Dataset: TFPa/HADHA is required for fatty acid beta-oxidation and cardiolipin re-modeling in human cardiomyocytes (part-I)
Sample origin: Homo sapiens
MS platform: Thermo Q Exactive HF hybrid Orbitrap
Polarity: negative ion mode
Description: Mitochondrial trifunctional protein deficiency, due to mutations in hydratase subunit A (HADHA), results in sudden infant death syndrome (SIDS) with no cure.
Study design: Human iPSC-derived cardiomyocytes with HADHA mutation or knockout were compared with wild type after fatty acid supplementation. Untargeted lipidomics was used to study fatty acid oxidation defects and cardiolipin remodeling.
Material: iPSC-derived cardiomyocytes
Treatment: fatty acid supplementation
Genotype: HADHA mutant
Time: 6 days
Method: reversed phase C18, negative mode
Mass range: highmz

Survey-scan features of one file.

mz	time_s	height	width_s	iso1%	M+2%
1786.728	201	2.6e4	3	-	-
1517.500	201	2.2e4	1	109	50
1247.324	201	3.1e4	1	66	27
1210.549	201	2.8e4	2	41	-
1223.562	201	1.6e4	2	81	36
1215.630	201	5.8e4	2	77	38
1589.014	217	1.8e4	2	124	96
1585.996	218	3.8e4	2	87	78
1612.009	218	2.3e4	2	95	98
1636.012	218	1.7e4	2	98	75
1564.012	218	4.9e4	2	79	37
1561.996	218	3.3e4	2	91	-
1540.015	218	3.2e4	2	88	45
1249.708	221	6.8e4	2	65	25
1225.664	221	3.1e4	2	61	54
1271.688	221	2.0e4	2	65	27
1331.713	221	1.5e4	2	75	33
1213.747	224	2.7e4	3	72	27
1835.649	225	2.1e4	2	110	-
1472.348	225	1.9e4	2	183	-
1318.689	226	1.9e4	3	79	38
1323.683	226	1.6e4	3	-	-
1236.684	226	1.0e5	2	66	28
1301.701	226	6.2e4	2	68	32
1291.675	226	5.5e4	3	68	71
1249.681	226	5.4e4	2	66	27
1337.699	226	5.0e4	3	64	27
1277.675	226	3.8e4	3	65	-
1271.664	226	3.7e4	2	68	36
1313.653	226	2.5e4	3	68	-
1267.626	226	2.4e4	3	81	92
1516.842	226	2.4e4	2	82	45
1397.722	226	2.3e4	3	77	32
1241.677	226	2.1e4	2	-	-
1373.683	226	2.0e4	2	65	78
1638.033	226	2.0e4	2	92	-
1616.047	226	1.9e4	2	100	-
1970.212	226	1.6e4	2	105	-
1258.689	226	1.6e4	3	-	-
1223.179	226	1.6e4	2	99	-
1994.214	226	4.5e4	2	119	77
1331.687	226	3.1e4	2	73	44
1207.627	226	2.1e4	2	78	-
1253.635	226	2.1e4	2	52	-
1640.046	226	4.5e4	2	92	46
1231.652	226	4.3e4	2	74	-
1972.229	226	3.8e4	2	107	56
1294.650	226	3.7e4	3	53	38
1662.030	226	3.5e4	2	102	60
1353.672	226	2.0e4	2	54	32
1383.709	226	1.6e4	2	85	36
1513.995	230	3.6e4	2	91	-
1493.018	230	3.3e4	2	47	18
1542.030	231	1.0e5	2	93	-
1564.012	231	9.6e4	2	93	-
1492.015	231	3.6e4	2	-	-
1621.968	231	2.2e4	2	87	69
1516.004	231	2.0e4	2	45	-
1259.727	231	1.8e4	3	71	33
1646.017	231	1.7e4	2	99	-
1648.987	231	1.7e4	3	121	-
1614.027	231	9.1e4	2	95	-
1593.049	231	9.3e4	2	-	-
1671.987	231	2.3e4	2	92	-
1696.036	231	1.6e4	2	95	-
1700.019	232	2.6e4	2	-	-
1698.015	232	1.5e4	1	133	-
1640.045	232	4.7e4	3	98	-
1643.064	232	1.6e4	3	-	-
1666.064	233	2.8e4	2	91	52
1698.045	234	3.6e4	2	87	55
1644.080	234	3.2e4	2	98	54
1674.012	234	4.0e4	3	109	-
1540.010	234	3.1e4	3	89	-
1638.027	234	2.5e4	2	102	-
1701.023	234	2.3e4	4	-	-
1726.037	234	1.5e4	4	-	-
1518.029	234	5.2e4	2	96	54
1235.727	234	2.1e4	3	72	-
1609.989	234	1.8e4	2	-	-
1648.033	234	1.2e5	2	91	54
1623.983	234	9.8e4	3	93	85
1651.005	234	8.3e4	2	-	-
1588.007	234	8.1e4	2	93	-
1730.041	234	4.3e4	2	79	42
1670.010	234	3.9e4	3	99	-
1642.039	234	3.8e4	4	89	-
1724.023	234	2.6e4	3	-	-
1685.970	234	2.2e4	3	102	-
1634.003	234	2.0e4	2	87	65
1579.026	234	1.5e4	2	-	-
1663.997	234	3.3e4	2	94	-
1384.920	234	2.5e4	2	104	54
1705.969	234	2.4e4	2	86	88
1583.006	234	2.3e4	2	53	31
1645.967	234	2.0e4	3	96	-
1717.023	234	1.7e4	3	71	37
1733.000	235	1.7e4	2	-	-
1610.989	235	1.6e4	2	-	-
1626.987	235	5.3e4	3	49	-
1708.960	235	2.6e4	3	-	-
1725.027	235	2.6e4	3	-	-
1694.013	235	1.9e4	3	70	-
1681.945	235	1.5e4	3	104	-
1580.032	235	6.2e4	2	89	58
1673.033	235	4.1e4	3	-	-
1612.005	235	2.7e4	3	85	-
1752.022	235	1.6e4	3	-	-
1748.010	235	1.7e4	3	-	-
1602.009	235	3.9e4	3	108	78
1702.042	235	3.5e4	8	92	-
1407.009	235	3.8e4	2	84	40
1223.729	236	1.6e4	3	76	28
1709.978	237	3.4e4	6	-	-
1789.056	237	1.8e4	1	38	-
1493.008	237	3.3e4	2	74	44
1791.967	237	1.6e4	3	-	-
1676.023	237	5.6e4	3	85	-
1710.982	237	2.9e4	5	93	-
1788.046	237	1.7e4	2	-	-
1758.021	237	1.7e4	3	88	-
1609.038	238	1.8e4	2	101	65
1666.030	238	1.1e5	2	102	-
1795.983	238	1.1e5	2	105	83
1760.008	238	8.2e4	3	99	61
1688.010	238	6.0e4	3	83	64
1902.040	238	4.8e4	2	98	60
1814.018	238	4.6e4	2	97	75
1835.994	238	4.6e4	2	80	60
1842.012	238	4.2e4	3	98	62
1877.982	238	3.5e4	2	96	105
1753.995	238	3.4e4	2	97	88
1734.031	238	3.4e4	3	119	108
1896.021	238	2.6e4	2	91	-
1905.014	238	2.6e4	3	-	-
1713.007	238	2.5e4	3	-	-
1771.969	238	2.3e4	2	96	87
1853.942	238	2.0e4	3	83	100
1872.986	238	1.7e4	2	109	91
1849.979	238	1.6e4	2	-	-
1782.998	238	1.6e4	3	-	-
1875.960	238	1.6e4	3	85	-
1889.033	238	1.6e4	1	-	-
1818.980	238	2.5e4	3	-	-
1551.993	238	2.4e4	1	-	-
1817.007	238	2.2e4	1	-	-
1918.003	238	2.0e4	2	90	93
1839.973	238	1.9e4	2	69	-
1924.011	238	1.8e4	5	73	-
1714.026	239	9.3e4	3	95	-
1470.926	239	3.7e4	2	75	41
1817.976	239	2.6e4	3	-	-
1838.986	239	2.5e4	3	74	-
1845.010	239	2.2e4	7	-	-
1905.997	239	1.9e4	6	-	-
1882.972	239	1.8e4	4	-	-
1802.014	239	1.8e4	9	-	-
1782.004	239	1.7e4	4	-	-
1553.012	239	1.6e4	2	72	-
1448.945	239	2.1e4	2	82	40
1883.983	240	1.7e4	4	112	92
1678.040	240	7.3e4	5	91	-
1846.046	240	6.1e4	2	108	-
1825.012	240	3.7e4	7	-	-
1786.044	240	3.4e4	5	107	-
1496.939	240	2.4e4	3	95	-
1861.998	240	1.9e4	4	87	102
1840.025	240	1.9e4	3	113	-
1928.032	240	1.7e4	3	94	-
1906.992	240	1.6e4	3	122	89
1900.007	240	1.6e4	2	-	-
1931.019	240	2.4e4	4	101	-
1223.762	240	1.7e4	2	-	-
1578.010	240	1.6e4	2	93	-
1878.031	240	1.5e4	1	67	-
1829.014	240	1.6e4	4	-	-
1680.060	241	1.0e5	5	97	-
1848.016	241	9.2e4	4	104	95
1594.058	241	7.2e4	2	-	-
1888.025	241	4.4e4	4	-	-
1890.031	241	4.0e4	4	-	-
1823.045	241	3.9e4	3	-	-
1731.077	241	3.7e4	4	-	-
1824.023	241	3.0e4	4	-	-
1545.041	241	2.9e4	2	72	40
1870.013	241	2.7e4	4	-	-
1608.048	241	2.7e4	3	-	-
1756.101	241	2.6e4	1	95	43
1210.729	241	2.4e4	2	-	-
1479.985	241	2.3e4	4	-	-
1911.009	241	2.2e4	4	94	-
1934.012	241	2.1e4	4	-	-
1886.017	241	1.9e4	2	-	-
1853.029	241	1.9e4	4	-	-
1905.040	241	1.7e4	2	-	-
1811.060	241	2.1e4	3	-	-
1892.011	241	1.7e4	4	77	-
1806.027	241	4.3e4	3	124	97
1858.044	241	4.0e4	3	118	62
1767.784	241	3.5e4	2	106	-
